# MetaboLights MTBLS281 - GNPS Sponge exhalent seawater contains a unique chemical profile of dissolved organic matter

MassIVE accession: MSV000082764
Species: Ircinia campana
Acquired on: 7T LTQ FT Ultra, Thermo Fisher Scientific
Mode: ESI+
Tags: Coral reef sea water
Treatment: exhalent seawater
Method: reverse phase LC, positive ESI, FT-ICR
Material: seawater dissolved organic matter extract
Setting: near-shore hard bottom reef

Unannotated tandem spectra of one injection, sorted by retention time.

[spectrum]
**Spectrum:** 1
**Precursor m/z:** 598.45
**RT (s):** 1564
|mz|Intensity|
|:-:|:-:|
|255.301|80|
|332.263|5|
|407.060|4|
|471.431|8|
|509.339|5|
|510.884|6|
|517.514|6|
|519.673|6|
|525.482|5|
|538.230|5|
|543.314|9|
|553.331|5|
|555.191|17|
|561.981|7|
|571.472|6|
|580.182|19|
|581.150|100|
|582.375|13|

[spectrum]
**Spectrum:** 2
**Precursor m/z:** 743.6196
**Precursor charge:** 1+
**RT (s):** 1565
|mz|Intensity|
|:-:|:-:|
|291.311|19|
|299.698|38|
|318.330|26|
|361.235|17|
|385.258|61|
|389.089|26|
|399.137|18|
|423.148|27|
|454.918|37|
|455.482|20|
|460.013|20|
|583.241|37|
|589.596|20|
|601.613|19|
|609.395|24|
|615.431|21|
|624.732|21|
|643.628|28|
|654.381|29|
|664.282|30|
|668.335|23|
|684.300|39|
|699.357|42|
|707.169|42|
|710.978|26|
|725.385|100|
|726.099|44|
|727.486|56|

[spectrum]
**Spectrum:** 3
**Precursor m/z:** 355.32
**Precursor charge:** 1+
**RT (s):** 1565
|mz|Intensity|
|:-:|:-:|
|239.020|4|
|271.227|6|
|281.127|17|
|295.061|12|
|296.219|8|
|299.144|18|
|311.016|4|
|312.126|6|
|313.182|100|
|314.162|85|
|327.212|5|
|331.131|30|
|332.109|26|
|337.107|29|
|338.093|12|

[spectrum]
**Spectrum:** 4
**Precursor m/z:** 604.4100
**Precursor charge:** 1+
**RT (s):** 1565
|mz|Intensity|
|:-:|:-:|
|319.008|23|
|375.193|100|
|376.428|38|
|411.041|19|
|451.294|16|
|471.224|18|
|477.437|35|
|484.308|18|
|486.214|15|
|489.181|18|
|500.241|17|
|504.334|19|
|522.193|18|
|523.926|20|
|525.275|16|
|533.729|15|
|541.165|25|
|545.247|68|
|548.380|16|
|559.056|19|
|560.363|30|
|561.271|77|
|568.089|21|
|569.044|26|
|576.710|28|
|577.254|19|
|586.200|88|
|587.265|97|

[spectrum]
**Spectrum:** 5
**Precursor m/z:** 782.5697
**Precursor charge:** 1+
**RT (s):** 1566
|mz|Intensity|
|:-:|:-:|
|330.887|35|
|351.967|21|
|363.393|21|
|383.258|19|
|394.231|23|
|415.194|18|
|417.246|33|
|445.188|20|
|448.158|24|
|482.171|23|
|506.990|21|
|516.056|34|
|566.432|18|
|574.776|22|
|599.653|48|
|655.224|19|
|664.103|21|
|720.047|30|
|722.303|34|
|724.349|28|
|731.437|23|
|736.528|34|
|737.973|54|
|745.823|45|
|750.696|28|
|764.066|85|
|764.777|100|
|765.330|55|

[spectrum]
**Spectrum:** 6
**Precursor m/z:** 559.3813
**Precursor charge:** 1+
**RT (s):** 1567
|mz|Intensity|
|:-:|:-:|
|257.071|1|
|292.261|1|
|316.342|1|
|331.217|6|
|332.156|1|
|348.370|1|
|350.320|1|
|371.986|1|
|373.077|1|
|375.349|1|
|391.388|1|
|433.136|2|
|457.899|1|
|460.150|1|
|499.442|1|
|501.214|1|
|514.391|1|
|515.216|2|
|516.359|1|
|517.056|2|
|517.561|1|
|524.925|1|
|530.373|1|
|542.021|3|
|542.555|1|
|543.201|5|
|543.708|1|
|559.378|100|

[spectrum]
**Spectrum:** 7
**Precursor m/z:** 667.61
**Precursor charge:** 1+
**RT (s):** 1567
|mz|Intensity|
|:-:|:-:|
|229.162|13|
|240.298|10|
|293.218|11|
|340.935|15|
|385.087|14|
|386.179|10|
|413.385|15|
|417.022|11|
|449.141|10|
|486.041|11|
|505.285|13|
|532.190|11|
|579.485|11|
|581.236|14|
|584.724|16|
|595.472|12|
|599.555|22|
|603.237|25|
|604.635|10|
|609.143|14|
|620.947|31|
|623.097|42|
|624.292|14|
|626.358|24|
|631.334|13|
|634.404|12|
|644.794|11|
|649.221|100|

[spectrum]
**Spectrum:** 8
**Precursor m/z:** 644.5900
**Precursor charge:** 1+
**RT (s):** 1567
|mz|Intensity|
|:-:|:-:|
|254.958|16|
|397.132|31|
|402.918|16|
|404.314|30|
|421.267|18|
|443.448|16|
|459.076|16|
|471.174|23|
|480.819|19|
|498.233|20|
|501.137|16|
|508.140|16|
|517.116|17|
|541.360|18|
|547.387|21|
|554.146|22|
|570.854|16|
|576.281|26|
|580.366|28|
|582.300|21|
|583.226|20|
|601.125|80|
|608.225|28|
|615.118|26|
|616.100|31|
|617.242|16|
|626.202|100|
|627.073|75|

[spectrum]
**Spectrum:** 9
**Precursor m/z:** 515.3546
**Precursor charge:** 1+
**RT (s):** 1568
|mz|Intensity|
|:-:|:-:|
|177.011|6|
|213.194|6|
|226.232|8|
|287.191|57|
|311.144|8|
|333.366|7|
|356.368|6|
|387.261|6|
|389.111|7|
|396.241|9|
|418.411|7|
|432.050|9|
|433.320|7|
|435.199|8|
|443.144|12|
|447.892|7|
|450.972|15|
|454.305|17|
|456.936|10|
|469.051|33|
|469.962|16|
|471.236|18|
|479.208|16|
|486.509|8|
|487.233|15|
|497.190|100|
|498.347|48|
|506.323|6|

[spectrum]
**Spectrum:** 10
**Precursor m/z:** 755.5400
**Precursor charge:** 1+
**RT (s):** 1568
|mz|Intensity|
|:-:|:-:|
|466.250|4|
|512.396|5|
|571.478|7|
|572.510|22|
|695.293|17|
|696.343|100|
|711.582|10|
|737.202|7|

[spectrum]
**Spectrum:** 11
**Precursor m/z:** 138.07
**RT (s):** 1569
|mz|Intensity|
|:-:|:-:|
|95.002|8|
|95.866|100|
|110.025|42|

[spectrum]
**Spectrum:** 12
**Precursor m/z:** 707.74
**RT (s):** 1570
|mz|Intensity|
|:-:|:-:|
|323.256|34|
|345.128|39|
|371.219|25|
|372.253|34|
|385.165|24|
|420.099|32|
|423.313|30|
|431.350|37|
|439.197|25|
|441.214|32|
|463.213|35|
|463.839|39|
|502.327|24|
|507.369|39|
|534.062|36|
|535.197|31|
|579.432|26|
|583.482|25|
|587.479|27|
|620.315|25|
|626.414|24|
|631.406|29|
|647.068|75|
|663.348|78|
|664.316|51|
|672.205|33|
|689.125|100|
|689.982|69|

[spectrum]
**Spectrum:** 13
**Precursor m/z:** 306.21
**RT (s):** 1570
|mz|Intensity|
|:-:|:-:|
|140.159|8|
|164.158|6|
|167.125|8|
|202.079|10|
|204.127|8|
|206.251|6|
|222.257|6|
|224.005|6|
|232.087|13|
|232.880|6|
|242.234|6|
|246.097|14|
|247.078|15|
|248.038|9|
|250.135|7|
|260.099|25|
|260.974|17|
|261.859|8|
|263.229|12|
|264.010|21|
|264.832|14|
|270.184|8|
|275.074|8|
|278.108|32|
|279.076|11|
|288.125|100|
|289.178|68|
|291.279|7|

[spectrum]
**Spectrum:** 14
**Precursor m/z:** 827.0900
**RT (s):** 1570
|mz|Intensity|
|:-:|:-:|
|287.074|23|
|417.132|29|
|420.255|23|
|424.231|30|
|434.391|39|
|441.409|39|
|471.222|46|
|475.998|42|
|487.306|26|
|495.823|29|
|509.225|35|
|552.433|22|
|583.489|31|
|622.136|39|
|669.075|37|
|679.935|33|
|699.558|24|
|709.222|32|
|745.971|54|
|755.552|42|
|759.640|27|
|782.793|46|
|790.369|50|
|798.409|22|
|799.424|28|
|808.528|100|
|809.629|40|
|812.478|21|

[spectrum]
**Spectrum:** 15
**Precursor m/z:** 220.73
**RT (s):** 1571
|mz|Intensity|
|:-:|:-:|
|136.983|4|
|138.094|7|
|148.089|5|
|149.082|4|
|150.061|5|
|150.917|4|
|152.100|6|
|161.018|10|
|162.055|9|
|163.145|14|
|164.022|5|
|165.043|5|
|174.140|8|
|175.170|12|
|175.935|12|
|177.016|20|
|177.917|27|
|178.981|25|
|180.000|11|
|190.040|8|
|192.147|16|
|193.031|15|
|202.078|81|
|203.094|100|
|204.222|39|
|205.146|7|
|205.978|4|

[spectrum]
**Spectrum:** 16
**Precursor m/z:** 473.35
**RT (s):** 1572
|mz|Intensity|
|:-:|:-:|
|357.238|7|
|411.114|6|
|413.225|100|
|427.187|4|
|429.173|7|
|430.117|7|
|430.751|7|
|431.254|89|
|437.074|5|
|454.182|4|
|455.151|28|
|456.196|12|

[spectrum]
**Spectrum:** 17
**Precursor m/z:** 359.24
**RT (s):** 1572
|mz|Intensity|
|:-:|:-:|
|131.999|6|
|216.934|7|
|227.181|6|
|230.157|8|
|255.129|7|
|257.242|6|
|272.252|6|
|273.153|11|
|276.246|10|
|287.243|11|
|295.219|11|
|297.102|12|
|299.113|29|
|300.141|15|
|301.182|16|
|303.138|10|
|313.227|12|
|314.158|14|
|315.149|37|
|316.078|15|
|317.159|14|
|323.074|6|
|331.241|17|
|332.129|14|
|340.099|17|
|341.166|100|
|342.129|67|
|343.135|7|

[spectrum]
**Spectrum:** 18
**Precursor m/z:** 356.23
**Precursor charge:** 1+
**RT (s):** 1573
|mz|Intensity|
|:-:|:-:|
|281.255|11|
|282.278|10|
|296.152|8|
|297.027|6|
|299.026|5|
|300.246|11|
|310.133|7|
|310.984|5|
|311.784|6|
|313.264|7|
|314.236|100|
|315.192|32|
|320.076|7|
|328.270|6|
|329.214|5|
|332.024|15|
|333.046|8|
|338.202|24|
|339.253|20|
|340.247|4|

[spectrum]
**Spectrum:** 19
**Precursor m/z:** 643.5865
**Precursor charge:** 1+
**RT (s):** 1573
|mz|Intensity|
|:-:|:-:|
|329.225|29|
|342.137|22|
|343.000|22|
|349.284|16|
|373.046|19|
|385.314|26|
|411.299|28|
|454.071|18|
|486.167|34|
|490.012|18|
|515.382|16|
|516.655|16|
|525.164|24|
|560.157|18|
|574.984|36|
|582.362|83|
|585.152|19|
|586.370|27|
|596.634|36|
|598.377|19|
|599.230|17|
|600.319|54|
|607.395|69|
|611.477|18|
|625.139|79|
|625.905|100|
|626.766|33|
|629.391|17|

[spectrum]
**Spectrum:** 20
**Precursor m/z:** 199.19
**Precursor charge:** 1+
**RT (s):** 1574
|mz|Intensity|
|:-:|:-:|
|70.048|5|
|80.897|39|
|82.985|27|
|83.893|19|
|98.015|12|
|107.067|12|
|107.908|12|
|109.950|7|
|110.941|5|
|114.980|10|
|121.105|17|
|122.147|11|
|124.137|13|
|139.030|10|
|140.157|5|
|143.179|10|
|153.015|18|
|154.134|9|
|157.052|16|
|162.085|6|
|163.181|35|
|166.992|8|
|170.150|11|
|171.034|47|
|175.968|5|
|181.093|100|
|182.123|32|
|184.185|21|

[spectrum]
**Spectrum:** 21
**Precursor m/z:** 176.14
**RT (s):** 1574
|mz|Intensity|
|:-:|:-:|
|81.032|6|
|106.012|10|
|108.993|68|
|120.140|30|
|120.965|23|
|133.150|22|
|133.910|100|
|134.930|60|
|136.034|22|
|148.086|58|
|149.170|12|
|157.986|51|
|159.083|60|
|161.135|24|

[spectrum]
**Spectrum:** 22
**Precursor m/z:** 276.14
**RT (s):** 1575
|mz|Intensity|
|:-:|:-:|
|143.894|7|
|159.876|5|
|168.000|4|
|178.068|8|
|188.089|7|
|189.972|13|
|202.019|7|
|203.223|5|
|204.065|9|
|206.107|5|
|215.204|6|
|216.087|15|
|217.143|11|
|218.033|9|
|230.000|21|
|231.222|11|
|232.054|13|
|233.065|11|
|234.153|10|
|240.176|11|
|244.087|6|
|247.072|7|
|248.187|15|
|255.861|6|
|257.222|5|
|258.116|100|
|259.152|25|
|261.128|5|

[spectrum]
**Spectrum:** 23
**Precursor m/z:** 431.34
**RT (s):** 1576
|mz|Intensity|
|:-:|:-:|
|363.089|4|
|371.254|7|
|387.239|7|
|388.982|4|
|394.954|6|
|413.272|100|
|414.172|12|

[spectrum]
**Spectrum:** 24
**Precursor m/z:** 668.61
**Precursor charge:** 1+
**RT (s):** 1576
|mz|Intensity|
|:-:|:-:|
|342.191|13|
|349.406|11|
|372.889|14|
|388.442|15|
|389.083|17|
|401.167|13|
|430.453|13|
|456.268|11|
|491.552|18|
|493.081|12|
|503.409|12|
|509.361|28|
|541.557|21|
|543.105|29|
|545.198|24|
|553.449|19|
|571.400|16|
|587.078|17|
|600.910|15|
|607.303|12|
|611.221|29|
|618.014|26|
|622.798|39|
|623.341|19|
|625.334|15|
|632.230|37|
|650.207|100|
|651.175|51|

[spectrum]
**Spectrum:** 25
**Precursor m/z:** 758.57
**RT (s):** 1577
|mz|Intensity|
|:-:|:-:|
|343.150|33|
|371.460|50|
|409.268|59|
|417.157|41|
|429.323|61|
|435.429|47|
|438.236|80|
|449.090|40|
|471.436|32|
|563.798|65|
|581.308|47|
|582.683|33|
|592.239|33|
|596.171|34|
|599.645|44|
|608.391|34|
|630.405|76|
|679.126|100|
|685.883|33|
|686.445|35|
|698.210|99|
|699.225|36|
|701.166|33|
|714.514|46|
|722.149|39|
|740.311|90|
|740.936|53|
|741.471|38|

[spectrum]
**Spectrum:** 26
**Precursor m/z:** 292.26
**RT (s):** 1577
|mz|Intensity|
|:-:|:-:|
|219.156|100|
|232.943|5|
|246.141|4|
|250.047|5|
|251.019|4|
|264.117|9|
|274.098|31|
|275.150|9|

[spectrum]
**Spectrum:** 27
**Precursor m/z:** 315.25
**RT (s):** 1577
|mz|Intensity|
|:-:|:-:|
|146.991|7|
|169.079|6|
|177.022|5|
|185.006|7|
|188.965|6|
|215.221|5|
|217.132|6|
|230.123|5|
|236.046|5|
|241.162|59|
|243.041|6|
|253.136|7|
|255.043|15|
|256.104|19|
|259.058|11|
|269.163|11|
|270.219|7|
|271.183|16|
|272.153|10|
|273.084|11|
|279.165|7|
|283.195|5|
|284.114|5|
|287.032|15|
|288.195|8|
|297.118|100|
|298.183|34|
|300.139|10|

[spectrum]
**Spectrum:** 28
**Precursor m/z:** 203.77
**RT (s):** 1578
|mz|Intensity|
|:-:|:-:|
|84.074|4|
|121.069|5|
|125.986|77|
|137.995|14|
|146.110|4|
|148.139|9|
|158.112|4|
|159.006|5|
|160.078|10|
|160.991|8|
|162.137|17|
|162.960|7|
|167.900|44|
|174.104|7|
|174.959|25|
|176.050|15|
|184.971|8|
|185.976|100|
|187.074|9|
|188.086|11|

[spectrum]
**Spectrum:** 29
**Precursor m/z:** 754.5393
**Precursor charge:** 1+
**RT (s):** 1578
|mz|Intensity|
|:-:|:-:|
|571.486|19|
|695.360|100|
|710.288|4|
|736.347|8|

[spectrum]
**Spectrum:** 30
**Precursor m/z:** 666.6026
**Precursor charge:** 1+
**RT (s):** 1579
|mz|Intensity|
|:-:|:-:|
|308.077|35|
|310.164|34|
|345.166|39|
|355.188|33|
|384.008|35|
|389.262|32|
|396.329|64|
|408.764|26|
|431.485|35|
|502.838|29|
|505.307|36|
|520.354|41|
|552.240|39|
|562.307|48|
|563.215|27|
|564.354|28|
|585.717|26|
|589.278|33|
|602.411|38|
|607.123|43|
|617.472|26|
|618.609|53|
|622.097|48|
|623.224|100|
|625.242|100|
|638.269|26|
|648.814|38|
|649.488|32|

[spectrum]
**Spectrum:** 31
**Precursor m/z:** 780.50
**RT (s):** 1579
|mz|Intensity|
|:-:|:-:|
|302.971|18|
|372.297|40|
|372.868|18|
|389.028|34|
|397.960|27|
|418.147|21|
|431.683|19|
|451.445|28|
|478.202|17|
|479.088|19|
|539.094|17|
|580.150|28|
|654.981|29|
|664.237|21|
|683.293|25|
|698.227|20|
|699.568|26|
|700.381|20|
|701.162|31|
|702.172|26|
|705.327|17|
|711.791|26|
|720.641|17|
|721.472|88|
|733.870|21|
|736.258|48|
|762.235|100|
|762.991|19|

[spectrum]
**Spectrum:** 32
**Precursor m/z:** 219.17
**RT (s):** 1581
|mz|Intensity|
|:-:|:-:|
|137.128|5|
|147.044|6|
|159.133|5|
|159.985|7|
|161.058|7|
|163.127|7|
|173.105|5|
|174.154|8|
|175.085|9|
|176.079|9|
|177.104|16|
|178.050|8|
|187.038|6|
|187.855|5|
|189.083|18|
|190.118|9|
|191.154|16|
|192.166|11|
|201.061|44|
|202.112|29|
|203.092|100|
|204.968|4|

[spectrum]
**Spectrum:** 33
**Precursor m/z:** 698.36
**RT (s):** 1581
|mz|Intensity|
|:-:|:-:|
|330.383|18|
|356.396|18|
|366.153|32|
|424.069|16|
|425.485|16|
|435.149|16|
|445.366|23|
|479.290|20|
|480.298|19|
|484.312|16|
|485.330|14|
|517.107|23|
|519.135|17|
|533.329|14|
|534.407|17|
|570.447|17|
|580.324|20|
|588.568|26|
|626.108|39|
|634.488|26|
|636.230|14|
|653.837|28|
|654.443|18|
|663.594|18|
|666.635|15|
|670.243|35|
|670.833|16|
|680.362|100|

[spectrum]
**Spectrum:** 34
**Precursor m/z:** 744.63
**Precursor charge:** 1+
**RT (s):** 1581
|mz|Intensity|
|:-:|:-:|
|329.323|12|
|333.044|12|
|343.297|13|
|356.346|20|
|372.216|12|
|400.181|20|
|428.143|15|
|430.396|19|
|435.198|17|
|452.735|20|
|503.570|32|
|590.668|21|
|603.452|19|
|616.963|15|
|618.877|12|
|644.048|17|
|645.267|16|
|672.886|20|
|685.892|15|
|687.143|13|
|699.081|14|
|700.791|15|
|703.079|12|
|714.385|22|
|717.365|18|
|720.220|22|
|726.259|100|
|727.202|34|

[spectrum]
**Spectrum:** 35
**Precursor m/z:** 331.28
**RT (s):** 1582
|mz|Intensity|
|:-:|:-:|
|258.141|4|
|287.077|10|
|288.250|7|
|289.101|6|
|294.981|7|
|299.089|5|
|303.270|5|
|313.147|100|
|314.178|17|

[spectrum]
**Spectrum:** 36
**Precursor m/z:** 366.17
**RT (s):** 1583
|mz|Intensity|
|:-:|:-:|
|204.036|9|
|223.246|5|
|229.221|5|
|242.194|5|
|251.087|5|
|262.151|7|
|263.102|5|
|280.079|7|
|294.092|9|
|302.349|5|
|302.987|4|
|304.102|6|
|305.178|7|
|306.244|10|
|307.172|12|
|308.116|7|
|318.875|6|
|319.996|11|
|321.123|15|
|322.167|11|
|323.237|8|
|330.151|8|
|334.055|8|
|337.171|5|
|337.998|15|
|347.126|36|
|348.156|100|
|349.071|24|

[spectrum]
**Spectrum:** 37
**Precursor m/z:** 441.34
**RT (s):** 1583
|mz|Intensity|
|:-:|:-:|
|226.031|9|
|247.134|9|
|258.968|13|
|278.950|12|
|300.277|12|
|325.127|30|
|340.106|9|
|357.099|10|
|359.129|20|
|361.172|15|
|373.044|14|
|375.324|8|
|377.907|16|
|379.377|8|
|381.193|18|
|382.132|10|
|385.064|10|
|395.190|27|
|396.172|24|
|397.064|34|
|398.039|16|
|405.102|12|
|410.040|9|
|413.663|11|
|418.510|8|
|422.738|10|
|423.266|100|
|424.177|45|

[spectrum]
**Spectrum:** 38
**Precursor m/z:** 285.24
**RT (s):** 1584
|mz|Intensity|
|:-:|:-:|
|197.124|5|
|217.224|13|
|225.115|5|
|226.047|10|
|235.173|45|
|239.183|5|
|240.142|11|
|240.999|6|
|242.107|5|
|243.163|6|
|249.274|5|
|253.121|11|
|257.060|13|
|258.170|5|
|267.124|100|
|268.169|12|
|271.106|5|

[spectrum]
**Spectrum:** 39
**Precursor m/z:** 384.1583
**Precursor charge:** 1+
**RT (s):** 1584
|mz|Intensity|
|:-:|:-:|
|240.084|11|
|241.219|8|
|243.138|9|
|244.109|9|
|266.201|9|
|270.096|8|
|280.176|8|
|282.148|10|
|285.071|9|
|289.223|9|
|295.183|19|
|296.354|8|
|310.362|9|
|311.208|11|
|312.214|17|
|313.164|8|
|314.169|8|
|324.126|28|
|325.178|13|
|326.305|14|
|338.226|28|
|339.133|26|
|340.276|33|
|348.168|15|
|356.198|40|
|365.344|13|
|366.186|100|
|367.193|26|

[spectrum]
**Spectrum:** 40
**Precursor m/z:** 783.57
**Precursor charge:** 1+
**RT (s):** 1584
|mz|Intensity|
|:-:|:-:|
|256.074|29|
|332.837|54|
|378.237|39|
|433.099|25|
|441.085|36|
|443.395|43|
|447.115|24|
|461.199|29|
|463.126|26|
|491.209|19|
|567.242|23|
|604.513|21|
|633.500|32|
|639.574|34|
|655.320|40|
|663.646|30|
|682.396|25|
|707.475|19|
|719.123|23|
|723.296|67|
|725.133|38|
|737.211|42|
|739.359|44|
|749.439|35|
|756.149|24|
|764.699|83|
|765.540|82|
|783.582|100|

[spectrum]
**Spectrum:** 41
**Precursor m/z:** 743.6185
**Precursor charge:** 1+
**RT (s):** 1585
|mz|Intensity|
|:-:|:-:|
|373.227|13|
|381.389|16|
|422.361|19|
|442.003|15|
|464.995|19|
|497.989|14|
|511.323|15|
|517.875|28|
|523.347|15|
|540.351|11|
|547.212|12|
|549.566|12|
|557.192|16|
|574.817|19|
|615.464|23|
|622.975|11|
|655.476|10|
|664.478|11|
|683.414|12|
|684.908|21|
|697.698|11|
|699.451|30|
|706.430|25|
|707.093|15|
|708.337|23|
|711.908|23|
|725.437|100|
|726.241|22|

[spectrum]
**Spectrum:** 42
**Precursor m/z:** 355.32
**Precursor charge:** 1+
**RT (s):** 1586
|mz|Intensity|
|:-:|:-:|
|295.144|8|
|296.026|11|
|297.234|5|
|299.138|8|
|309.083|9|
|310.228|5|
|311.054|9|
|312.213|6|
|313.231|54|
|314.223|100|
|327.290|10|
|328.250|7|
|331.006|18|
|332.046|26|
|337.189|50|
|338.062|28|

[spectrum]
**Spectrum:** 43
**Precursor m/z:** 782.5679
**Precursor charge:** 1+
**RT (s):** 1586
|mz|Intensity|
|:-:|:-:|
|307.197|35|
|354.034|27|
|397.368|32|
|415.092|31|
|453.297|41|
|457.285|36|
|479.279|61|
|480.184|30|
|505.255|25|
|523.115|49|
|524.331|41|
|538.668|33|
|546.370|33|
|561.006|35|
|576.242|43|
|599.252|45|
|637.355|77|
|695.300|54|
|700.164|66|
|708.662|36|
|714.445|51|
|719.342|31|
|722.334|47|
|735.856|55|
|738.699|100|
|754.078|44|
|764.342|73|
|765.303|34|

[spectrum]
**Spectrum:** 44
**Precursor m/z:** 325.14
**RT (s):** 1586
|mz|Intensity|
|:-:|:-:|
|142.885|100|
|212.103|5|
|251.021|6|
|252.261|9|
|261.227|4|
|263.123|9|
|265.189|5|
|266.217|8|
|268.182|77|
|269.142|66|
|279.070|15|
|280.192|13|
|281.038|10|
|283.100|8|
|289.264|7|
|293.092|8|
|296.144|4|
|297.155|18|
|298.233|5|
|307.114|85|
|308.008|12|

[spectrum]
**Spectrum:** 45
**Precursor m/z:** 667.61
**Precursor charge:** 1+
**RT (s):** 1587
|mz|Intensity|
|:-:|:-:|
|265.210|10|
|309.190|13|
|331.296|15|
|346.989|11|
|369.414|14|
|380.123|14|
|387.110|14|
|393.483|9|
|407.143|12|
|493.149|9|
|517.001|15|
|526.082|13|
|533.766|9|
|539.314|36|
|552.238|9|
|564.269|10|
|565.376|10|
|587.068|13|
|604.086|9|
|605.227|19|
|607.350|29|
|609.482|20|
|620.546|10|
|623.123|30|
|624.473|17|
|649.182|100|
|650.273|38|
|650.966|20|

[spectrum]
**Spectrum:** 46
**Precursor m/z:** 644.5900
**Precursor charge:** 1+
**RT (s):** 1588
|mz|Intensity|
|:-:|:-:|
|323.145|15|
|325.332|11|
|333.130|11|
|342.211|10|
|343.161|29|
|357.130|21|
|370.365|19|
|372.233|14|
|380.232|11|
|392.062|10|
|408.355|18|
|460.051|9|
|462.954|27|
|523.068|14|
|524.604|12|
|528.375|16|
|562.943|19|
|572.959|13|
|584.037|33|
|587.563|17|
|599.340|22|
|600.065|29|
|601.200|16|
|607.074|11|
|609.135|21|
|625.944|34|
|626.512|100|
|627.153|76|

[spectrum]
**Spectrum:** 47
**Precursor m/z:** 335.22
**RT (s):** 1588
|mz|Intensity|
|:-:|:-:|
|195.220|8|
|207.101|5|
|232.983|5|
|237.227|5|
|243.013|5|
|245.102|4|
|255.216|6|
|261.104|5|
|273.160|8|
|275.128|5|
|276.115|9|
|277.158|10|
|279.939|4|
|288.981|23|
|290.217|10|
|291.053|27|
|293.186|9|
|299.052|12|
|300.125|4|
|303.159|7|
|307.194|18|
|308.370|6|
|317.138|100|
|318.129|44|

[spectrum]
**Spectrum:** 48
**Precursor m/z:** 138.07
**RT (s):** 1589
|mz|Intensity|
|:-:|:-:|
|67.998|5|
|69.003|13|
|81.976|8|
|96.013|100|
|96.855|43|
|110.062|50|
|120.063|13|
|120.976|33|

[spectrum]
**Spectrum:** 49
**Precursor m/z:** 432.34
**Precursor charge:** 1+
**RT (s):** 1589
|mz|Intensity|
|:-:|:-:|
|222.144|5|
|341.142|4|
|370.354|4|
|372.165|11|
|373.257|7|
|386.200|6|
|387.146|11|
|387.845|4|
|389.172|25|
|390.171|5|
|391.172|58|
|396.199|5|
|405.165|8|
|409.048|29|
|413.260|6|
|414.224|100|
|415.132|41|
|416.100|4|

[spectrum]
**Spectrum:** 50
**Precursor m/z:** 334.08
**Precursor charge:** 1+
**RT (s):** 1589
|mz|Intensity|
|:-:|:-:|
|188.155|8|
|219.062|6|
|232.220|5|
|233.081|4|
|246.199|7|
|268.112|5|
|270.142|5|
|272.149|6|
|273.234|6|
|274.184|14|
|275.107|11|
|277.243|5|
|287.018|9|
|288.106|24|
|289.193|8|
|290.161|20|
|291.129|12|
|292.073|5|
|298.168|6|
|302.204|10|
|304.216|7|
|305.263|19|
|306.168|24|
|315.124|50|
|316.145|100|
|316.821|10|
|317.348|6|

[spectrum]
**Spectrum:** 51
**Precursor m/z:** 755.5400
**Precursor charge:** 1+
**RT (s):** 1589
|mz|Intensity|
|:-:|:-:|
|572.363|14|
|694.091|4|
|695.435|14|
|696.281|100|
|736.868|4|
|737.477|4|
